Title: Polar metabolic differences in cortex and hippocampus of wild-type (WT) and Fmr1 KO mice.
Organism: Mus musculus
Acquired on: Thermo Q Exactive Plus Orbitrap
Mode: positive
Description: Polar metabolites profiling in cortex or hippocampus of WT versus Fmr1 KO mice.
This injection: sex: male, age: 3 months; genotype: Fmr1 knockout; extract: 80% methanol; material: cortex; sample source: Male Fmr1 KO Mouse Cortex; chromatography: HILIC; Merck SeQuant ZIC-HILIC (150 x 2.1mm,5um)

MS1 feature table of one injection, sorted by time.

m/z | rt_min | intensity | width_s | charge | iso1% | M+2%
688.970 | 7.00 | 3.2e5 | 9 | - | - | -
830.032 | 7.00 | 1.3e5 | 13 | - | - | -
235.129 | 7.00 | 9.3e4 | 7 | - | - | -
219.134 | 7.00 | 9.1e4 | 26 | - | - | -
250.051 | 7.03 | 5.9e5 | 53 | - | - | -
115.123 | 7.03 | 4.7e5 | 161 | - | - | -
688.892 | 7.03 | 2.6e5 | 9 | - | - | -
369.213 | 7.03 | 2.5e5 | 23 | - | - | -
121.065 | 7.03 | 2.2e5 | 16 | - | - | -
96.045 | 7.03 | 1.5e5 | 13 | - | - | -
537.277 | 7.03 | 9.5e4 | 7 | - | - | -
134.081 | 7.05 | 7.3e5 | 23 | - | - | -
144.065 | 7.05 | 6.2e5 | 22 | - | - | -
682.039 | 7.05 | 3.9e5 | 10 | - | - | -
118.065 | 7.05 | 3.8e5 | 19 | - | - | -
243.095 | 7.05 | 3.2e5 | 17 | - | - | -
203.223 | 7.05 | 2.5e5 | 62 | - | - | -
115.050 | 7.05 | 1.5e5 | 16 | - | - | -
115.087 | 7.05 | 1.4e5 | 16 | - | - | -
156.077 | 7.05 | 1.3e5 | 9 | - | - | -
100.076 | 7.08 | 6.6e5 | 17 | - | - | -
133.061 | 7.08 | 1.5e5 | 16 | - | - | -
125.071 | 7.08 | 1.2e5 | 78 | - | - | -
137.060 | 7.08 | 1.1e5 | 13 | - | - | -
350.101 | 7.10 | 3.9e5 | 23 | - | - | -
112.112 | 7.10 | 1.7e5 | 92 | - | - | -
217.154 | 7.10 | 1.5e5 | 11 | - | - | -
357.213 | 7.10 | 1.1e5 | 13 | - | - | -
119.086 | 7.12 | 6.1e5 | 22 | - | - | -
162.044 | 7.12 | 4.9e5 | 22 | - | - | -
746.385 | 7.12 | 3.7e5 | 11 | - | - | -
307.064 | 7.12 | 1.9e5 | 11 | - | - | -
372.083 | 7.12 | 1.7e5 | 23 | - | - | -
138.055 | 7.15 | 4.5e5 | 39 | - | - | -
407.110 | 7.15 | 2.1e5 | 19 | - | - | -
279.101 | 7.15 | 1.4e5 | 33 | - | - | -
280.162 | 7.15 | 1.3e5 | 17 | - | - | -
285.082 | 7.15 | 1.3e5 | 7 | - | - | -
105.074 | 7.17 | 8.2e4 | 10 | - | - | -
689.200 | 7.20 | 3.5e5 | 20 | - | - | -
213.063 | 7.20 | 2.3e5 | 19 | - | - | -
184.081 | 7.20 | 2.1e5 | 150 | - | - | -
82.014 | 7.20 | 2.0e5 | 72 | - | - | -
85.029 | 7.20 | 2.0e5 | 23 | - | - | -
323.217 | 7.20 | 1.7e5 | 9 | - | - | -
146.135 | 7.20 | 1.3e5 | 11 | - | - | -
146.111 | 7.22 | 5.2e5 | 14 | - | - | -
246.145 | 7.22 | 3.6e5 | 16 | - | - | -
596.215 | 7.22 | 2.1e5 | 22 | - | - | -
128.954 | 7.22 | 1.4e5 | 14 | - | - | -
162.097 | 7.24 | 7.0e5 | 13 | - | - | -
248.124 | 7.24 | 1.3e5 | 14 | - | - | -
215.154 | 7.27 | 7.0e5 | 9 | - | - | -
103.039 | 7.27 | 6.8e5 | 22 | - | - | -
100.112 | 7.27 | 6.6e5 | 292 | - | - | -
144.102 | 7.27 | 3.7e5 | 19 | - | - | -
233.063 | 7.29 | 3.1e5 | 17 | - | - | -
576.099 | 7.29 | 1.1e5 | 25 | - | - | -
633.329 | 7.29 | 8.0e4 | 9 | - | - | -
203.139 | 7.31 | 4.6e5 | 30 | - | - | -
274.187 | 7.31 | 3.6e5 | 20 | - | - | -
244.129 | 7.31 | 3.4e5 | 22 | - | - | -
689.124 | 7.31 | 3.2e5 | 11 | - | - | -
184.181 | 7.31 | 2.8e5 | 128 | - | - | -
243.109 | 7.31 | 1.7e5 | 23 | - | - | -
357.213 | 7.31 | 1.5e5 | 17 | - | - | -
239.149 | 7.31 | 1.1e5 | 50 | - | - | -
97.992 | 7.31 | 1.1e5 | 87 | - | - | -
128.107 | 7.31 | 7.9e4 | 25 | - | - | -
162.133 | 7.34 | 5.7e5 | 12 | - | - | -
146.112 | 7.34 | 3.0e5 | 7 | - | - | -
902.624 | 7.34 | 2.5e5 | 7 | - | - | -
307.095 | 7.34 | 2.0e5 | 17 | - | - | -
156.102 | 7.34 | 1.3e5 | 17 | - | - | -
112.076 | 7.36 | 4.6e5 | 19 | - | - | -
123.041 | 7.36 | 3.2e5 | 102 | - | - | -
746.467 | 7.36 | 2.6e5 | 20 | - | - | -
163.053 | 7.36 | 1.8e5 | 26 | - | - | -
947.692 | 7.36 | 1.4e5 | 7 | - | - | -
330.073 | 7.36 | 9.9e4 | 17 | - | - | -
279.118 | 7.39 | 3.8e5 | 17 | - | - | -
943.748 | 7.39 | 2.5e5 | 7 | - | - | -
247.129 | 7.39 | 2.2e5 | 20 | - | - | -
87.092 | 7.39 | 2.0e5 | 121 | - | - | -
149.026 | 7.39 | 1.7e5 | 16 | - | - | -
830.619 | 7.39 | 1.4e5 | 23 | - | - | -
171.100 | 7.39 | 9.6e4 | 32 | - | - | -
279.101 | 7.39 | 9.0e4 | 26 | - | - | -
596.076 | 7.41 | 4.1e5 | 23 | 1 | 27 | -
344.091 | 7.41 | 2.9e5 | 14 | - | - | -
203.053 | 7.41 | 2.2e5 | 25 | - | - | -
911.948 | 7.41 | 1.3e5 | 14 | 2 | 109 | -
988.733 | 7.41 | 1.2e5 | 13 | - | - | -
147.022 | 7.41 | 1.2e5 | 16 | - | - | -
681.996 | 7.43 | 2.0e5 | 14 | - | - | -
190.107 | 7.43 | 1.9e5 | 36 | - | - | -
291.021 | 7.43 | 1.1e5 | 14 | - | - | -
246.181 | 7.43 | 1.1e5 | 12 | - | - | -
96.045 | 7.43 | 1.0e5 | 17 | - | - | -
159.100 | 7.43 | 8.7e4 | 16 | - | - | -
334.139 | 7.43 | 8.0e4 | 7 | - | - | -
144.982 | 7.46 | 7.0e5 | 6 | - | - | -
669.347 | 7.46 | 1.5e5 | 22 | - | - | -
472.240 | 7.46 | 1.4e5 | 24 | - | - | -
285.013 | 7.46 | 1.2e5 | 16 | - | - | -
94.066 | 7.46 | 1.0e5 | 16 | - | - | -
111.056 | 7.46 | 1.0e5 | 29 | - | - | -
171.096 | 7.46 | 8.0e4 | 13 | - | - | -
269.039 | 7.48 | 7.3e5 | 16 | - | - | -
308.091 | 7.48 | 4.7e5 | 38 | 1 | 13 | -
173.021 | 7.48 | 2.1e5 | 17 | - | - | -
502.262 | 7.48 | 1.1e5 | 26 | - | - | -
204.098 | 7.48 | 9.4e4 | 12 | - | - | -
155.011 | 7.48 | 9.4e4 | 10 | - | - | -
80.050 | 7.48 | 8.0e4 | 16 | - | - | -
230.027 | 7.48 | 6.1e4 | 13 | - | - | -
168.077 | 7.51 | 5.3e5 | 16 | - | - | -
176.092 | 7.51 | 5.2e5 | 17 | - | - | -
262.128 | 7.51 | 4.8e5 | 19 | - | - | -
203.103 | 7.51 | 3.7e5 | 20 | - | - | -
384.150 | 7.51 | 1.9e5 | 25 | - | - | -
988.592 | 7.51 | 1.4e5 | 7 | - | - | -
330.129 | 7.51 | 1.1e5 | 15 | - | - | -
292.115 | 7.51 | 1.0e5 | 10 | - | - | -
122.984 | 7.51 | 6.4e4 | 7 | - | - | -
406.132 | 7.53 | 5.3e5 | 20 | 1 | 19 | -
422.106 | 7.53 | 1.7e5 | 15 | - | - | -
127.050 | 7.53 | 1.7e5 | 16 | - | - | -
244.980 | 7.53 | 1.6e5 | 20 | - | - | -
902.932 | 7.53 | 1.5e5 | 9 | - | - | -
332.075 | 7.53 | 1.5e5 | 19 | - | - | -
669.681 | 7.53 | 1.3e5 | 35 | - | - | -
639.831 | 7.53 | 1.2e5 | 17 | - | - | -
147.076 | 7.53 | 1.2e5 | 20 | - | - | -
128.954 | 7.53 | 6.8e4 | 7 | - | - | -
132.089 | 7.53 | 6.7e4 | 15 | - | - | -
291.155 | 7.56 | 3.0e5 | 20 | - | - | -
429.208 | 7.56 | 2.5e5 | 23 | - | - | -
293.063 | 7.56 | 2.0e5 | 17 | - | - | -
340.198 | 7.56 | 1.9e5 | 20 | - | - | -
441.155 | 7.56 | 1.6e5 | 23 | - | - | -
300.975 | 7.56 | 1.4e5 | 17 | - | - | -
360.140 | 7.56 | 9.6e4 | 15 | - | - | -
140.011 | 7.56 | 8.7e4 | 17 | - | - | -
109.076 | 7.56 | 6.8e4 | 10 | - | - | -
238.972 | 7.56 | 6.0e4 | 7 | - | - | -
179.049 | 7.56 | 6.0e4 | 10 | - | - | -
117.103 | 7.56 | 6.0e4 | 6 | - | - | -
322.107 | 7.58 | 4.1e5 | 20 | - | - | -
140.995 | 7.58 | 3.7e5 | 20 | - | - | -
278.993 | 7.58 | 2.2e5 | 19 | - | - | -
372.083 | 7.58 | 2.0e5 | 15 | - | - | -
400.132 | 7.58 | 1.7e5 | 13 | - | - | -
389.104 | 7.58 | 1.4e5 | 22 | - | - | -
255.107 | 7.58 | 1.3e5 | 15 | - | - | -
81.045 | 7.58 | 1.1e5 | 23 | - | - | -
378.150 | 7.58 | 1.1e5 | 17 | - | - | -
212.085 | 7.58 | 1.1e5 | 20 | - | - | -
234.108 | 7.58 | 1.1e5 | 17 | - | - | -
229.118 | 7.58 | 1.0e5 | 19 | - | - | -
366.140 | 7.58 | 8.5e4 | 15 | - | - | -
183.005 | 7.58 | 7.6e4 | 12 | - | - | -
232.043 | 7.58 | 7.3e4 | 7 | - | - | -
192.050 | 7.60 | 2.6e5 | 30 | - | - | -
270.119 | 7.60 | 1.0e5 | 17 | - | - | -
766.448 | 7.60 | 9.0e4 | 10 | - | - | -
190.035 | 7.60 | 8.7e4 | 23 | - | - | -
131.162 | 7.60 | 7.6e4 | 15 | - | - | -
350.101 | 7.63 | 3.2e5 | 20 | - | - | -
131.118 | 7.63 | 1.1e5 | 29 | - | - | -
298.097 | 7.63 | 9.5e4 | 19 | - | - | -
122.027 | 7.63 | 9.2e4 | 13 | - | - | -
746.133 | 7.63 | 8.2e4 | 12 | - | - | -
187.108 | 7.65 | 2.0e5 | 19 | - | - | -
284.197 | 7.65 | 1.9e5 | 48 | - | - | -
275.135 | 7.65 | 1.6e5 | 20 | - | - | -
351.158 | 7.65 | 1.2e5 | 20 | - | - | -
246.074 | 7.65 | 1.2e5 | 13 | - | - | -
395.159 | 7.65 | 1.1e5 | 16 | - | - | -
830.698 | 7.65 | 8.9e4 | 13 | - | - | -
261.108 | 7.65 | 7.1e4 | 20 | - | - | -
606.654 | 7.68 | 3.4e5 | 23 | 3 | 96 | -
263.074 | 7.68 | 2.7e5 | 19 | - | - | -
402.094 | 7.68 | 2.2e5 | 17 | - | - | -
236.113 | 7.68 | 1.1e5 | 16 | - | - | -
280.162 | 7.68 | 9.8e4 | 17 | - | - | -
157.134 | 7.68 | 8.8e4 | 19 | - | - | -
219.098 | 7.70 | 6.9e5 | 17 | - | - | -
349.117 | 7.70 | 6.0e5 | 20 | 1 | 18 | -
362.101 | 7.70 | 4.5e5 | 19 | - | - | -
314.084 | 7.70 | 3.2e5 | 17 | - | - | -
296.066 | 7.70 | 3.0e5 | 17 | - | - | -
279.093 | 7.70 | 2.6e5 | 7 | - | - | -
260.172 | 7.70 | 1.7e5 | 12 | - | - | -
111.044 | 7.70 | 1.1e5 | 29 | - | - | -
233.149 | 7.70 | 1.1e5 | 7 | - | - | -
156.066 | 7.70 | 9.7e4 | 14 | - | - | -
192.087 | 7.70 | 9.3e4 | 13 | - | - | -
330.059 | 7.70 | 9.1e4 | 16 | - | - | -
373.321 | 7.70 | 8.7e4 | 17 | - | - | -
401.214 | 7.70 | 7.7e4 | 10 | - | - | -
174.076 | 7.73 | 7.1e5 | 14 | - | - | -
688.114 | 7.73 | 4.0e5 | 17 | - | - | -
943.839 | 7.73 | 3.7e5 | 9 | - | - | -
247.140 | 7.73 | 3.4e5 | 19 | - | - | -
865.271 | 7.73 | 2.0e5 | 13 | - | - | -
337.160 | 7.73 | 2.0e5 | 12 | - | - | -
346.124 | 7.73 | 7.0e4 | 9 | - | - | -
176.128 | 7.75 | 3.8e5 | 17 | - | - | -
258.069 | 7.75 | 3.2e5 | 7 | - | - | -
689.357 | 7.75 | 2.0e5 | 12 | - | - | -
157.097 | 7.75 | 8.1e4 | 9 | - | - | -
290.134 | 7.77 | 3.5e5 | 16 | - | - | -
128.071 | 7.77 | 2.6e5 | 20 | - | - | -
197.045 | 7.77 | 1.4e5 | 13 | - | - | -
488.235 | 7.77 | 1.3e5 | 22 | - | - | -
276.191 | 7.80 | 4.9e5 | 16 | - | - | -
325.056 | 7.80 | 3.9e5 | 17 | - | - | -
688.971 | 7.80 | 3.2e5 | 7 | - | - | -
74.014 | 7.80 | 2.2e5 | 12 | - | - | -
746.217 | 7.80 | 2.0e5 | 12 | - | - | -
641.200 | 7.80 | 2.0e5 | 9 | - | - | -
147.065 | 7.80 | 1.2e5 | 22 | - | - | -
158.165 | 7.80 | 9.2e4 | 25 | - | - | -
258.066 | 7.82 | 4.9e5 | 11 | - | - | -
355.171 | 7.82 | 4.4e5 | 14 | - | - | -
114.055 | 7.82 | 2.5e5 | 19 | - | - | -
121.029 | 7.82 | 2.2e5 | 17 | - | - | -
256.081 | 7.82 | 2.0e5 | 16 | - | - | -
106.087 | 7.84 | 2.4e5 | 16 | - | - | -
205.086 | 7.84 | 1.2e5 | 39 | - | - | -
88.022 | 7.87 | 5.8e5 | 193 | - | - | -
98.097 | 7.87 | 2.0e5 | 148 | - | - | -
166.063 | 7.87 | 2.0e5 | 7 | - | - | -
86.097 | 7.89 | 4.9e5 | 24 | - | - | -
689.047 | 7.89 | 4.5e5 | 10 | - | - | -
746.300 | 7.89 | 4.4e5 | 13 | - | - | -
361.087 | 7.89 | 4.0e5 | 13 | - | - | -
769.124 | 7.92 | 2.9e5 | 14 | - | - | -
258.132 | 7.94 | 4.4e5 | 17 | - | - | -
265.085 | 7.94 | 3.6e5 | 16 | - | - | -
426.047 | 7.96 | 3.2e5 | 13 | - | - | -
814.052 | 7.96 | 2.9e5 | 14 | - | - | -
283.110 | 7.96 | 2.2e5 | 17 | - | - | -
87.056 | 8.06 | 7.0e5 | 11 | - | - | -
333.063 | 8.11 | 5.4e5 | 10 | - | - | -
542.068 | 8.11 | 3.3e5 | 18 | - | - | -
428.036 | 8.11 | 2.2e5 | 11 | - | - | -
154.059 | 8.18 | 6.7e5 | 13 | - | - | -
741.276 | 8.18 | 4.3e5 | 8 | - | - | -
265.151 | 8.18 | 2.8e5 | 20 | - | - | -
264.143 | 8.20 | 7.2e5 | 23 | - | - | -
87.079 | 8.22 | 6.7e5 | 20 | - | - | -
394.215 | 8.22 | 3.3e5 | 6 | - | - | -
688.969 | 8.25 | 6.7e5 | 10 | - | - | -
72.056 | 8.25 | 5.0e5 | 28 | - | - | -
115.064 | 8.25 | 3.5e5 | 25 | - | - | -
249.155 | 8.27 | 5.7e5 | 35 | - | - | -
194.117 | 8.27 | 3.2e5 | 16 | - | - | -
132.053 | 8.32 | 7.1e5 | 28 | - | - | -
132.118 | 8.32 | 5.0e5 | 30 | - | - | -
428.036 | 8.32 | 3.1e5 | 8 | - | - | -
91.053 | 8.32 | 2.9e5 | 13 | - | - | -
542.068 | 8.34 | 3.3e5 | 11 | - | - | -
97.147 | 8.34 | 2.5e5 | 16 | - | - | -
367.149 | 8.36 | 5.0e5 | 23 | - | - | -
169.058 | 8.36 | 4.2e5 | 7 | - | - | -
130.044 | 8.39 | 5.9e5 | 14 | - | - | -
189.123 | 8.41 | 4.8e5 | 13 | - | - | -
147.095 | 8.41 | 4.6e5 | 6 | - | - | -
397.105 | 8.46 | 4.0e5 | 11 | - | - | -
131.047 | 8.48 | 7.1e5 | 16 | - | - | -
74.061 | 8.48 | 3.6e5 | 17 | - | - | -
523.048 | 8.48 | 2.2e5 | 13 | - | - | -
126.015 | 8.51 | 5.5e5 | 14 | - | - | -
272.091 | 8.51 | 5.1e5 | 17 | - | - | -
772.148 | 8.51 | 4.2e5 | 7 | - | - | -
278.125 | 8.51 | 4.0e5 | 18 | - | - | -
126.030 | 8.51 | 3.2e5 | 7 | - | - | -
315.142 | 8.51 | 2.9e5 | 30 | - | - | -
171.076 | 8.53 | 5.7e5 | 18 | - | - | -
147.084 | 8.53 | 5.4e5 | 10 | - | - | -
202.071 | 8.53 | 3.8e5 | 21 | - | - | -
160.108 | 8.53 | 2.8e5 | 10 | - | - | -
173.092 | 8.53 | 2.5e5 | 17 | - | - | -
110.007 | 8.53 | 2.4e5 | 8 | - | - | -
95.013 | 8.53 | 2.4e5 | 8 | - | - | -
878.106 | 8.53 | 1.8e5 | 7 | - | - | -
876.109 | 8.55 | 5.2e5 | 8 | - | - | -
753.090 | 8.55 | 3.1e5 | 13 | - | - | -
808.148 | 8.55 | 2.5e5 | 16 | - | - | -
128.082 | 8.55 | 1.2e5 | 6 | - | - | -
167.048 | 8.58 | 5.4e5 | 16 | - | - | -
538.530 | 8.58 | 4.0e5 | 27 | - | - | -
172.060 | 8.58 | 3.5e5 | 20 | - | - | -
133.077 | 8.58 | 1.9e5 | 8 | - | - | -
104.066 | 8.60 | 6.2e5 | 10 | - | - | -
538.781 | 8.60 | 4.9e5 | 7 | - | - | -
933.160 | 8.60 | 2.5e5 | 10 | - | - | -
251.069 | 8.60 | 1.7e5 | 20 | - | - | -
558.120 | 8.60 | 1.6e5 | 10 | - | - | -
648.118 | 8.62 | 4.2e5 | 11 | - | - | -
604.128 | 8.62 | 3.6e5 | 14 | - | - | -
688.970 | 8.62 | 3.4e5 | 21 | - | - | -
290.080 | 8.62 | 2.1e5 | 27 | - | - | -
398.033 | 8.62 | 1.8e5 | 16 | - | - | -
124.059 | 8.62 | 1.2e5 | 11 | - | - | -
148.004 | 8.65 | 6.1e5 | 18 | - | - | -
479.114 | 8.65 | 5.9e5 | 11 | - | - | -
210.087 | 8.65 | 4.2e5 | 20 | - | - | -
229.085 | 8.65 | 3.6e5 | 13 | - | - | -
276.195 | 8.65 | 1.1e5 | 8 | - | - | -
105.068 | 8.67 | 6.5e5 | 21 | - | - | -
384.114 | 8.67 | 5.9e5 | 24 | - | - | -
273.075 | 8.67 | 5.0e5 | 11 | - | - | -
688.893 | 8.67 | 4.8e5 | 13 | - | - | -
433.105 | 8.67 | 2.5e5 | 13 | - | - | -
398.089 | 8.67 | 2.3e5 | 8 | - | - | -
271.103 | 8.67 | 1.9e5 | 13 | - | - | -
228.111 | 8.67 | 1.3e5 | 14 | - | - | -
107.049 | 8.67 | 1.2e5 | 24 | - | - | -
308.109 | 8.69 | 5.0e5 | 23 | - | - | -
539.032 | 8.69 | 3.1e5 | 23 | - | - | -
76.022 | 8.69 | 2.9e5 | 17 | - | - | -
130.086 | 8.69 | 2.3e5 | 13 | - | - | -
717.703 | 8.69 | 1.4e5 | 11 | 3 | 204 | -
102.092 | 8.69 | 1.2e5 | 13 | - | - | -
291.064 | 8.72 | 3.1e5 | 25 | - | - | -
425.044 | 8.72 | 2.6e5 | 23 | - | - | -
77.022 | 8.72 | 1.6e5 | 24 | - | - | -
79.042 | 8.74 | 6.0e5 | 25 | - | - | -
162.022 | 8.74 | 5.5e5 | 14 | - | - | -
128.071 | 8.74 | 3.4e5 | 16 | - | - | -
142.032 | 8.74 | 2.3e5 | 10 | - | - | -
309.129 | 8.74 | 1.3e5 | 24 | - | - | -
251.097 | 8.74 | 1.2e5 | 6 | - | - | -
181.108 | 8.74 | 1.1e5 | 10 | - | - | -
443.134 | 8.76 | 3.3e5 | 14 | - | - | -
814.053 | 8.76 | 2.7e5 | 13 | - | - | -
184.098 | 8.79 | 5.2e5 | 14 | - | - | -
104.059 | 8.79 | 3.2e5 | 18 | - | - | -
615.173 | 8.79 | 2.7e5 | 8 | - | - | -
87.036 | 8.79 | 1.5e5 | 18 | - | - | -
266.123 | 8.79 | 1.2e5 | 13 | - | - | -
112.112 | 8.79 | 1.1e5 | 18 | - | - | -
689.202 | 8.81 | 5.3e5 | 8 | - | - | -
184.046 | 8.81 | 3.7e5 | 31 | - | - | -
70.037 | 8.81 | 3.1e5 | 18 | - | - | -
217.066 | 8.81 | 2.8e5 | 17 | - | - | -
330.073 | 8.83 | 7.2e5 | 17 | - | - | -
746.383 | 8.83 | 6.5e5 | 14 | - | - | -
814.236 | 8.83 | 5.0e5 | 6 | - | - | -
298.097 | 8.83 | 3.9e5 | 21 | - | - | -
184.054 | 8.83 | 3.3e5 | 32 | - | - | -
146.165 | 8.83 | 3.1e5 | 31 | - | - | -
104.078 | 8.83 | 2.6e5 | 20 | - | - | -
263.054 | 8.83 | 1.5e5 | 20 | - | - | -
491.156 | 8.86 | 3.6e5 | 15 | - | - | -
184.089 | 8.86 | 3.4e5 | 11 | - | - | -
105.077 | 8.86 | 2.9e5 | 6 | - | - | -
399.130 | 8.86 | 2.8e5 | 10 | - | - | -
746.131 | 8.86 | 1.8e5 | 18 | - | - | -
814.327 | 8.88 | 3.1e5 | 16 | - | - | -
206.055 | 8.91 | 5.5e5 | 18 | - | - | -
166.063 | 8.91 | 3.5e5 | 28 | - | - | -
611.102 | 8.91 | 3.1e5 | 16 | - | - | -
237.164 | 8.91 | 1.5e5 | 10 | - | - | -
130.041 | 8.91 | 1.4e5 | 11 | - | - | -
130.045 | 8.93 | 4.9e5 | 14 | - | - | -
148.068 | 8.93 | 4.6e5 | 18 | - | - | -
427.105 | 8.93 | 2.4e5 | 11 | - | - | -
238.045 | 8.93 | 2.0e5 | 10 | - | - | -
560.078 | 8.93 | 1.8e5 | 17 | - | - | -
160.049 | 8.93 | 1.5e5 | 18 | - | - | -
184.099 | 8.95 | 6.2e5 | 13 | - | - | -
70.029 | 8.95 | 5.1e5 | 20 | - | - | -
184.087 | 8.98 | 7.2e5 | 16 | - | - | -
184.050 | 8.98 | 4.5e5 | 17 | - | - | -
184.092 | 8.98 | 3.6e5 | 18 | - | - | -
98.024 | 8.98 | 3.1e5 | 25 | - | - | -
424.195 | 8.98 | 2.3e5 | 13 | - | - | -
130.065 | 8.98 | 1.9e5 | 10 | - | - | -
111.056 | 8.98 | 1.5e5 | 18 | - | - | -
184.057 | 9.00 | 5.2e5 | 8 | - | - | -
130.055 | 9.00 | 3.9e5 | 11 | - | - | -
130.058 | 9.00 | 2.4e5 | 8 | - | - | -
134.050 | 9.00 | 2.0e5 | 23 | - | - | -
86.049 | 9.00 | 1.7e5 | 20 | - | - | -
252.108 | 9.00 | 1.5e5 | 10 | - | - | -
643.091 | 9.00 | 1.3e5 | 7 | - | - | -
85.029 | 9.02 | 6.1e5 | 20 | - | - | -
168.044 | 9.02 | 3.9e5 | 16 | - | - | -
76.040 | 9.02 | 2.5e5 | 24 | - | - | -
336.140 | 9.02 | 2.1e5 | 23 | - | - | -
101.035 | 9.02 | 2.0e5 | 11 | - | - | -
264.047 | 9.02 | 2.0e5 | 25 | - | - | -
85.042 | 9.02 | 1.7e5 | 21 | - | - | -
263.049 | 9.02 | 1.3e5 | 25 | - | - | -
450.018 | 9.05 | 4.1e5 | 20 | - | - | -
95.061 | 9.05 | 3.8e5 | 17 | - | - | -
